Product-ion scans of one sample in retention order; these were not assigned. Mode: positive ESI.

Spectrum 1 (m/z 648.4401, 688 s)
648.4412   999 | 365.1057   24 | 409.2723   23 | 632.0948   21 | 447.2957   20 | 621.4182   18 | 505.3452   14 | 351.2243   13 | 438.2876   13 | 632.7597   13 | 448.3019   12 | 563.3822   12 | 389.2531   11

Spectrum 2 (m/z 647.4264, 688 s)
647.4253   999 | 365.1082   58 | 448.3040   58 | 525.3459   57 | 117.0907   51 | 632.0914   49 | 409.2742   47 | 505.3428   42 | 447.2998   39 | 175.1243   37

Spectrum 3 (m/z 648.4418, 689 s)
648.4417   999 | 632.4276   22 | 365.1074   17 | 409.2667   17 | 525.3644   16 | 389.2528   14 | 505.3334   13 | 632.0869   13 | 438.2959   13 | 632.7491   13 | 174.0739   12 | 467.3088   11 | 496.3299   11 | 563.3730   10

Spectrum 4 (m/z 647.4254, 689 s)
647.4246   999 | 365.1076   70 | 632.4197   58 | 409.2738   52 | 380.2503   46 | 467.3177   44 | 563.3756   42 | 447.2904   40 | 632.1037   38

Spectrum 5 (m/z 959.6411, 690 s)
959.6409   999 | 707.4515   33 | 957.6611   23 | 157.1239   20 | 957.1411   19 | 302.2063   18 | 563.3776   17 | 939.6121   17 | 87.0451   17

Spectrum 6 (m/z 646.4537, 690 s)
380.2504   999 | 447.2964   910 | 365.1062   827 | 467.3030   813 | 533.3297   805 | 632.4091   768 | 438.2926   738 | 409.2553   649 | 563.3734   641 | 621.4019   604

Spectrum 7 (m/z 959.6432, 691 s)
959.6395   999 | 707.4594   35 | 957.6586   25 | 765.4994   23 | 823.5383   23 | 649.4088   22 | 957.1678   22 | 157.1249   20 | 708.4678   20 | 200.1242   16 | 533.3410   16

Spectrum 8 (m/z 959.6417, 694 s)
959.6389   999 | 930.6550   25

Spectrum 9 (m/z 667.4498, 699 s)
667.4504   999 | 365.1093   47 | 651.7657   47 | 510.5839   27

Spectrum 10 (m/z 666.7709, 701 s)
666.7696   999 | 651.7617   94 | 365.1098   59 | 652.1108   50 | 651.4316   38 | 646.9305   36

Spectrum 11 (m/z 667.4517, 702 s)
667.4495   999 | 651.4313   47 | 652.1064   24 | 651.7684   22 | 394.2357   15 | 365.1079   15 | 417.2478   13 | 380.2516   10 | 568.3657   10

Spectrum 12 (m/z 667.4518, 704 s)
667.4518   999 | 438.2831   25 | 651.4402   22 | 652.1067   19 | 365.1067   18 | 651.7646   15 | 447.2984   11 | 505.3445   10 | 380.2473   9 | 563.3743   8 | 646.9355   8 | 665.5575   8 | 452.7857   8

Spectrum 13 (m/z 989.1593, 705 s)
989.1603   999 | 908.6530   44 | 591.3654   41 | 986.1891   35 | 909.1594   31

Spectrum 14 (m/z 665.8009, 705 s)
651.4292   999 | 652.1067   503 | 447.2988   493 | 563.3761   439 | 380.2417   402 | 409.2679   392 | 505.3394   392 | 651.7514   392 | 467.3043   362 | 365.1066   349 | 389.2518   302 | 117.0919   288

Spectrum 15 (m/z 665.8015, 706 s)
651.7673   999 | 663.4663   441 | 438.2945   376 | 496.3356   373 | 662.7581   350 | 525.3505   279 | 510.5616   263 | 662.5688   256 | 652.1011   253 | 651.4255   250

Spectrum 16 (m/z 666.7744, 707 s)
666.7689   999 | 365.1046   173 | 651.7667   141 | 438.2880   88 | 651.4445   83 | 652.1140   83 | 495.2596   64 | 621.4130   53 | 409.2676   49 | 447.2894   48 | 563.3795   44 | 200.1104   41 | 467.3084   40

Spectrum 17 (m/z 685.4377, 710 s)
685.4377   999

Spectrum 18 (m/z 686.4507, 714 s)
686.4509   999 | 670.7799   51 | 671.1229   37 | 683.3818   32 | 684.4407   26 | 671.4554   26 | 672.0892   20 | 510.3352   20

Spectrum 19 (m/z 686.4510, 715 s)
686.4509   999 | 671.1199   72 | 683.4379   50 | 670.7876   49 | 671.4579   45 | 481.3074   31 | 452.2881   23 | 671.7769   20

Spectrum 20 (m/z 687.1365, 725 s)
687.1365   999 | 685.4412   95 | 365.1114   21 | 380.2509   15 | 685.3744   14 | 679.4460   12 | 186.1241   11

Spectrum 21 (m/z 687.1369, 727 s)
687.1377   999 | 685.4418   122 | 616.4977   23 | 157.1078   22 | 389.2522   18 | 447.3011   17 | 380.2452   14 | 467.3091   14 | 186.1158   12

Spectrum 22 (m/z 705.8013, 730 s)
705.7980   999 | 690.1207   96 | 690.4488   59 | 690.8006   57 | 365.1047   56 | 366.1086   41 | 691.1348   33 | 641.5098   32 | 663.4695   25

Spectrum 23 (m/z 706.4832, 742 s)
706.4839   999 | 365.1060   50 | 467.3029   17

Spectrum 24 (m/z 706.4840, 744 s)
706.4832   999 | 365.1076   28 | 679.4637   16 | 273.1923   14

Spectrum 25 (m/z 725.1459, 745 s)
725.1499   999 | 685.4408   158 | 148.9982   143 | 723.5017   104 | 706.1520   102 | 706.8192   98 | 597.4969   67 | 706.4850   64 | 686.4408   62 | 710.1453   56 | 709.8121   55 | 721.4946   54

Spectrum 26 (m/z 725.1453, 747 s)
725.1460   999 | 723.4860   153 | 685.4333   109 | 706.1409   87 | 706.4846   77 | 709.4773   75 | 148.9989   72 | 706.8262   56 | 709.8127   56 | 705.4693   47 | 722.4735   44 | 710.1513   44 | 365.1206   42 | 686.4319   42

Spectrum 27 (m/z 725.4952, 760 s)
725.4917   999 | 148.9960   140 | 685.4535   106 | 597.4858   74 | 598.4989   53 | 723.4946   46

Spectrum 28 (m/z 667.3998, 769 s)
667.4018   999 | 365.1016   72 | 646.4338   53

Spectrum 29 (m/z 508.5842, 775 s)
508.5837   999 | 507.3277   114

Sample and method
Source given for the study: food metagenome
Mass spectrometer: maXis
Study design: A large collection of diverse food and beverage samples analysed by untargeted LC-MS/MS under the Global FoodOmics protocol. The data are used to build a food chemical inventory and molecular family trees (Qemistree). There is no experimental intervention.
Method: dilution 10x
Material: banana
Dataset: GFOP - subsets - Qemistree
